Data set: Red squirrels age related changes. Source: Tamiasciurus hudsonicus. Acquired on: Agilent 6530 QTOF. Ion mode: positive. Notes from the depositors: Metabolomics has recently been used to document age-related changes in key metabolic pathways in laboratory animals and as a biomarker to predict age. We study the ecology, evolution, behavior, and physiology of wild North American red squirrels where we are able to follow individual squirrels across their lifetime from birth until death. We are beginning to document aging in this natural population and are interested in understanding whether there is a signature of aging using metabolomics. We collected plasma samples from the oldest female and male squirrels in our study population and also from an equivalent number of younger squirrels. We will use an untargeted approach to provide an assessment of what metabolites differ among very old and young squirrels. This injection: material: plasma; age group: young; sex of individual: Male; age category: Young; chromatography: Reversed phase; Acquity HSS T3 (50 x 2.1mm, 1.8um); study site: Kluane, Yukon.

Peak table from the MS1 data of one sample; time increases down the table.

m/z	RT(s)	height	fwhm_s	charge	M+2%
313.170	1350	3.2e3	2	-	-
491.331	1350	3.0e3	3	-	-
394.760	1350	3.0e3	2	-	-
281.247	1350	2.9e3	5	-	-
788.508	1350	2.8e3	6	-	-
498.350	1350	2.7e3	10	-	-
323.254	1350	2.6e3	3	-	-
307.228	1350	9.9e3	3	-	-
267.164	1350	9.4e3	3	-	-
326.164	1350	7.5e3	3	-	-
305.662	1350	5.0e3	3	-	-
351.248	1350	4.8e3	3	-	-
328.159	1350	3.1e3	4	-	-
519.836	1350	2.9e3	5	-	-
796.500	1350	2.9e3	10	-	-
438.303	1351	8.9e3	3	-	-
401.268	1351	7.3e3	3	-	-
104.107	1351	5.8e3	10	-	-
600.330	1351	5.0e3	4	-	-
585.380	1351	3.2e3	7	-	-
337.269	1351	1.4e4	2	1	-
451.794	1351	1.3e4	3	2	-
372.312	1351	1.3e4	3	-	-
263.237	1351	1.1e4	3	1	-
538.319	1351	9.1e3	3	2	-
590.303	1351	5.5e3	4	-	-
284.640	1351	5.3e3	4	-	-
540.321	1351	4.4e3	3	-	-
305.154	1351	4.4e3	2	-	-
783.999	1351	4.3e3	2	2	-
540.831	1351	3.7e3	2	-	-
457.790	1351	3.5e3	4	-	-
792.997	1351	3.4e3	2	2	-
245.226	1351	3.3e3	3	-	-
790.000	1351	3.3e3	3	2	-
795.516	1351	2.4e3	6	-	-
197.119	1352	1.5e4	3	2	-
283.642	1352	1.1e4	3	2	-
304.156	1352	7.5e3	4	2	-
365.267	1352	5.6e3	3	1	-
411.208	1352	4.6e3	3	-	-
282.642	1352	4.3e3	3	2	-
508.321	1352	2.4e3	5	-	-
256.263	1352	1.6e4	3	-	-
369.349	1352	6.2e3	5	1	-
490.293	1352	5.2e3	2	-	-
278.246	1352	3.2e3	3	-	-
581.352	1352	2.7e3	3	-	-
145.955	1353	1.5e4	14	-	-
391.330	1353	1.4e4	3	1	-
831.475	1353	5.9e3	3	-	-
420.290	1353	3.2e3	3	-	-
383.259	1353	2.5e3	7	-	-
141.959	1353	1.1e4	14	-	-
636.423	1353	6.9e3	3	-	-
690.432	1353	6.7e3	4	1	-
260.658	1353	6.1e3	3	-	-
443.329	1353	4.2e3	5	-	-
303.649	1353	3.4e3	4	-	-
637.417	1353	3.4e3	4	-	-
303.227	1353	3.1e3	6	-	-
551.370	1353	3.1e3	3	-	-
493.335	1353	2.8e3	7	-	-
566.323	1353	2.5e3	6	-	-
302.650	1354	7.1e3	3	2	-
415.283	1354	6.8e3	4	-	-
440.313	1354	6.2e3	2	-	-
699.443	1354	5.8e3	3	1	-
333.240	1354	5.6e3	4	-	-
413.768	1354	4.8e3	3	2	-
487.360	1354	4.0e3	4	1	-
628.315	1354	3.8e3	3	-	-
493.330	1354	3.4e3	4	-	-
301.649	1354	3.4e3	3	-	-
352.267	1354	3.1e3	4	-	-
140.961	1354	2.6e3	6	-	-
638.365	1354	2.6e3	3	-	-
467.318	1354	2.5e3	4	-	-
567.845	1354	2.4e3	2	-	-
491.333	1354	6.0e3	3	-	-
432.775	1354	5.5e3	3	-	-
473.329	1354	5.3e3	2	-	-
463.335	1354	4.8e3	6	-	-
688.424	1354	4.5e3	3	-	-
283.263	1354	4.3e3	7	-	-
575.392	1354	3.9e3	5	-	-
666.435	1354	3.7e3	3	-	-
433.286	1354	3.7e3	4	-	-
559.358	1354	3.7e3	3	-	-
309.274	1354	3.6e3	4	-	-
643.406	1354	3.6e3	4	-	-
689.422	1354	3.3e3	5	-	-
399.770	1354	3.1e3	2	-	-
671.411	1354	2.9e3	2	-	-
601.384	1354	2.9e3	3	-	-
407.283	1354	2.8e3	3	-	-
659.417	1354	2.6e3	4	-	-
495.336	1354	2.5e3	4	-	-
176.953	1354	2.5e3	13	-	-
475.337	1355	1.1e4	3	1	-
261.221	1355	1.1e4	3	-	-
305.245	1355	1.0e4	4	-	-
159.093	1355	8.3e3	3	-	-
301.213	1355	8.0e3	4	1	-
333.153	1355	7.2e3	3	-	-
116.986	1355	4.8e3	13	-	-
328.150	1355	3.8e3	3	-	-
174.958	1355	3.8e3	13	-	-
332.151	1355	3.4e3	3	-	-
167.013	1355	3.3e3	13	-	-
182.977	1355	3.2e3	12	-	-
668.402	1355	2.9e3	6	-	-
339.152	1355	2.8e3	3	-	-
693.441	1355	3.6e3	6	-	-
840.540	1355	3.5e3	4	1	-
847.553	1355	2.5e3	2	-	-
613.366	1355	2.5e3	3	-	-
464.314	1356	8.3e3	3	-	-
606.319	1356	3.6e3	8	-	-
564.334	1356	3.4e3	5	1	-
555.843	1356	3.3e3	4	-	-
605.320	1356	3.2e3	5	-	-
702.439	1356	2.4e3	5	-	-
817.527	1356	2.3e3	5	-	-
808.031	1356	1.5e4	3	2	-
805.022	1356	1.5e4	3	2	-
289.649	1356	6.3e3	4	2	-
814.013	1356	5.3e3	3	-	-
451.320	1356	4.3e3	6	-	-
563.339	1356	3.4e3	5	-	-
184.073	1356	3.3e3	3	-	-
289.150	1356	3.0e3	7	-	-
290.649	1357	1.4e4	3	-	-
311.162	1357	1.2e4	5	-	-
240.100	1357	7.3e3	3	-	-
551.334	1357	7.0e3	3	-	-
608.327	1357	6.9e3	4	-	-
291.647	1357	6.7e3	3	2	-
429.335	1357	5.0e3	2	-	-
626.297	1357	4.4e3	3	-	-
620.301	1357	4.0e3	2	-	-
834.510	1357	3.2e3	2	-	-
310.164	1357	3.0e3	3	-	-
504.312	1357	1.2e4	2	-	-
399.309	1357	7.9e3	3	-	-
494.357	1357	6.6e3	2	-	-
408.775	1357	6.1e3	3	2	-
998.698	1357	4.4e3	3	-	-
260.641	1357	4.1e3	3	-	-
615.355	1357	2.9e3	5	-	-
283.656	1357	2.6e3	3	-	-
443.334	1358	1.1e4	3	1	-
352.181	1358	8.1e3	4	-	-
604.314	1358	6.6e3	6	-	-
614.343	1358	6.1e3	6	-	-
297.277	1358	4.7e3	5	-	-
715.415	1358	2.8e3	4	-	-
716.429	1358	2.4e3	4	-	-
140.995	1358	1.0e4	14	-	-
672.422	1358	9.5e3	4	1	-
487.359	1358	9.1e3	4	-	-
335.255	1358	9.0e3	5	-	-
415.320	1358	9.0e3	3	1	-
619.433	1358	7.1e3	4	-	-
293.180	1358	6.5e3	3	-	-
535.350	1358	6.1e3	4	2	-
685.420	1358	4.0e3	3	1	-
495.348	1358	3.6e3	4	-	-
516.344	1358	3.2e3	3	-	-
700.419	1358	3.1e3	3	-	-
610.576	1358	2.9e3	3	1	-
452.317	1358	2.7e3	6	-	-
273.667	1359	1.1e4	3	-	-
575.407	1359	8.8e3	3	-	-
663.457	1359	7.3e3	3	1	-
439.312	1359	4.3e3	4	-	-
453.330	1359	3.8e3	8	-	-
424.779	1359	3.3e3	3	-	-
684.425	1359	3.2e3	3	-	-
511.351	1359	3.1e3	2	-	-
127.960	1359	3.0e3	5	-	-
123.116	1359	2.7e3	3	-	-
694.427	1359	2.7e3	4	-	-
126.986	1359	2.7e3	5	-	-
614.477	1359	2.7e3	3	-	-
883.532	1359	2.6e3	8	-	-
751.514	1359	2.6e3	3	-	-
877.722	1359	2.5e3	2	-	-
287.662	1359	2.5e3	5	-	-
657.405	1359	2.3e3	3	-	-
99.969	1359	1.2e4	14	-	-
168.983	1359	9.8e3	12	1	-
349.273	1359	9.1e3	3	-	-
555.359	1359	8.2e3	2	-	-
443.206	1359	8.0e3	3	-	-
274.212	1359	5.5e3	4	-	-
101.965	1359	5.0e3	14	-	-
382.210	1359	4.8e3	2	-	-
638.402	1359	4.6e3	3	-	-
142.990	1359	4.5e3	14	-	-
